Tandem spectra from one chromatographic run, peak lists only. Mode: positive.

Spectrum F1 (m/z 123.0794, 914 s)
* 80.058 196
* 82.053 999
* 82.066 268
* 83.061 571

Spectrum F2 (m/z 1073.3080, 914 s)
* 73.048 239
* 79.021 40
* 91.058 999
* 114.074 282
* 149.045 68
* 167.056 170
* 225.043 144
* 227.019 49
* 268.978 92
* 285.010 255
* 286.010 60
* 299.062 183
* 300.062 111
* 355.070 80
* 356.073 47
* 359.029 109
* 371.102 92
* 445.120 57
* 446.124 67
* 842.827 40
* 882.867 44

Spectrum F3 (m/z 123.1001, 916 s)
* 80.058 9
* 82.053 292
* 83.057 6
* 83.061 38
* 123.100 999

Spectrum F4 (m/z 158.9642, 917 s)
* 58.066 44
* 72.045 114
* 72.082 41
* 75.894 24
* 90.977 999
* 128.828 25

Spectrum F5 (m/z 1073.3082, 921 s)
* 62.991 41
* 73.048 278
* 79.022 41
* 91.058 999
* 114.074 245
* 149.045 58
* 167.056 134
* 225.042 131
* 266.999 52
* 268.979 76
* 283.031 79
* 285.010 148
* 286.011 59
* 299.062 157
* 300.061 66
* 355.070 54
* 356.073 46
* 359.029 74
* 371.101 118
* 372.103 60
* 445.121 61
* 446.119 43

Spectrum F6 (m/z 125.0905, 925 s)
* 50.561 46
* 53.209 38
* 56.428 44
* 68.924 93
* 125.091 999

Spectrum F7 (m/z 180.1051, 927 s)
* 57.936 30
* 60.082 303
* 76.882 14
* 78.985 13
* 90.018 13
* 93.874 13
* 96.996 308
* 98.962 16
* 115.006 22
* 116.972 74
* 120.011 55
* 138.091 14
* 139.988 65
* 180.105 999

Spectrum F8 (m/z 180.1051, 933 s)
* 57.936 292
* 60.082 150
* 72.938 14
* 75.946 13
* 96.996 163
* 98.962 131
* 113.964 13
* 115.006 12
* 116.972 999
* 120.011 42
* 139.988 669
* 148.962 70
* 155.975 10
* 156.975 11
* 171.978 33
* 180.105 492

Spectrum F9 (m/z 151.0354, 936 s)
* 57.936 32
* 79.000 78
* 87.005 85
* 88.005 822
* 97.010 435
* 98.014 38
* 98.962 34
* 100.025 67
* 105.004 33
* 110.020 47
* 111.021 959
* 112.967 82
* 113.964 167
* 115.964 999
* 116.972 159
* 120.026 36
* 128.019 115
* 131.974 52
* 133.975 326
* 138.980 255
* 139.988 71
* 151.035 34

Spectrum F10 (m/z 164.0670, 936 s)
* 72.938 46
* 81.936 60
* 82.014 177
* 82.944 33
* 90.948 32
* 99.946 24
* 100.025 999
* 101.026 25
* 113.964 63
* 117.957 27
* 118.035 336
* 123.041 404
* 123.970 52
* 124.087 35
* 131.974 27
* 140.973 360
* 141.050 131
* 164.067 46

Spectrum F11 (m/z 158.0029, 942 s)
* 55.935 305
* 72.938 75
* 76.934 35
* 78.998 155
* 86.097 18
* 88.969 32
* 90.948 40
* 97.008 649
* 106.992 474
* 112.112 32
* 117.960 76
* 120.024 97
* 125.003 999
* 125.961 27
* 128.951 96
* 130.008 148
* 135.945 42
* 135.970 28
* 146.961 57
* 148.018 150
* 153.956 43
* 158.003 38

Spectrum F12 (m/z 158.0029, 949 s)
* 55.935 454
* 60.987 29
* 72.938 88
* 76.934 44
* 78.998 176
* 88.969 46
* 90.948 66
* 97.008 689
* 106.992 494
* 107.951 38
* 117.960 45
* 120.024 76
* 125.003 999
* 125.961 28
* 128.951 132
* 130.008 99
* 135.945 74
* 141.018 41
* 146.962 90
* 148.018 97
* 153.956 50
* 158.002 31

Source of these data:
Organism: Mus musculus domesticus
Mass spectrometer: Q Exactive
Material: serum
Data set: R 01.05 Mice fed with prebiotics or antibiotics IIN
